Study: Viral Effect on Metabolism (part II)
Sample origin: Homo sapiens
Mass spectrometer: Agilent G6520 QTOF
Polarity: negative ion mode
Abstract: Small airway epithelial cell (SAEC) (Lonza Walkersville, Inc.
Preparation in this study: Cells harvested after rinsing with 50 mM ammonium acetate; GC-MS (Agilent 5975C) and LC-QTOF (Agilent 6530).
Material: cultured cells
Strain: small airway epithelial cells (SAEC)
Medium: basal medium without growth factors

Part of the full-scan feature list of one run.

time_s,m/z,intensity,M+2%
1814,230.989,2.9e3,-
1814,607.382,2.1e3,-
1814,480.970,1.3e3,-
1814,194.985,1.0e3,-
1815,235.181,2.4e3,-
1815,352.036,1.8e3,-
1816,310.900,1.0e3,-
1817,180.991,2.1e3,-
1817,263.101,1.4e3,-
1817,448.265,1.4e3,-
1817,390.248,1.3e3,-
1818,173.958,2.4e3,-
1818,345.088,1.5e3,-
1818,98.952,1.1e3,-
1818,755.456,9.9e2,-
1819,344.987,1.8e3,-
1819,459.309,1.0e3,-
1820,292.891,1.7e3,-
1820,271.021,1.4e3,-
1820,233.924,1.1e3,-
1821,171.139,2.7e3,-
1821,234.050,1.0e3,-
1821,288.909,9.9e2,-
1822,220.065,1.3e3,-
1822,473.285,1.2e3,-
1823,416.267,2.0e3,-
1824,237.093,1.2e3,-
1825,253.072,3.2e3,-
1825,269.248,1.0e3,-
1826,307.011,1.9e3,-
1826,258.921,1.8e3,-
1826,211.063,1.5e3,-
1826,156.952,1.4e3,-
1826,418.248,1.2e3,-
1826,390.252,1.2e3,-
1826,134.973,1.1e3,-
1826,336.898,1.0e3,-
1827,276.050,1.1e3,-
1828,174.059,2.0e3,-
1828,447.273,1.5e3,-
1830,192.070,1.5e3,-
1830,432.263,1.5e3,-
1830,435.275,1.0e3,-
1831,194.937,2.0e3,-
1832,250.035,1.0e3,-
1833,156.949,1.7e3,-
1833,188.940,1.2e3,-
1833,269.245,1.2e3,-
1833,366.052,1.0e3,-
1834,694.955,1.6e3,-
1835,286.047,1.2e3,-
1836,194.934,1.5e3,-
1836,287.102,1.0e3,-
1837,327.015,2.1e3,-
1837,461.286,1.1e3,-
1838,365.106,1.3e3,-
1838,530.966,1.2e3,-
1840,351.097,1.5e3,-
1840,291.101,1.4e3,-
1840,194.057,1.0e3,-
1840,459.308,9.9e2,-
1841,269.247,1.1e3,-
1843,155.947,1.9e3,-
1845,188.938,1.0e3,-
1846,248.049,1.7e3,-
1846,580.963,9.9e2,-
1847,448.258,1.3e3,-
1847,194.984,1.2e3,-
1848,286.912,2.0e3,-
1848,344.989,1.8e3,-
1848,347.014,1.1e3,-
1848,383.119,1.0e3,-
1849,174.958,1.7e3,-
1849,195.038,9.9e2,-
1850,318.148,1.3e3,-
1850,463.291,1.0e3,-
1851,414.252,1.4e3,-
1852,448.266,1.2e3,-
1853,366.053,1.1e3,-
1855,463.282,9.9e2,-
1857,391.241,9.9e2,-
1858,271.021,1.6e3,-
1858,326.022,1.0e3,-
1859,234.925,1.1e3,-
1860,365.261,1.2e3,-
1860,390.250,9.9e2,-
1861,225.079,2.1e3,-
1861,262.074,1.5e3,-
1861,448.264,1.3e3,-
1862,461.288,1.2e3,-
1864,165.021,2.3e3,-
1867,271.025,1.5e3,-
1867,257.048,1.1e3,-
1869,352.037,1.4e3,-
1869,473.289,1.0e3,-
1870,434.291,1.2e3,-
1870,188.940,1.1e3,-
1871,344.989,1.6e3,-
1871,248.049,1.5e3,-
1872,336.895,1.1e3,-
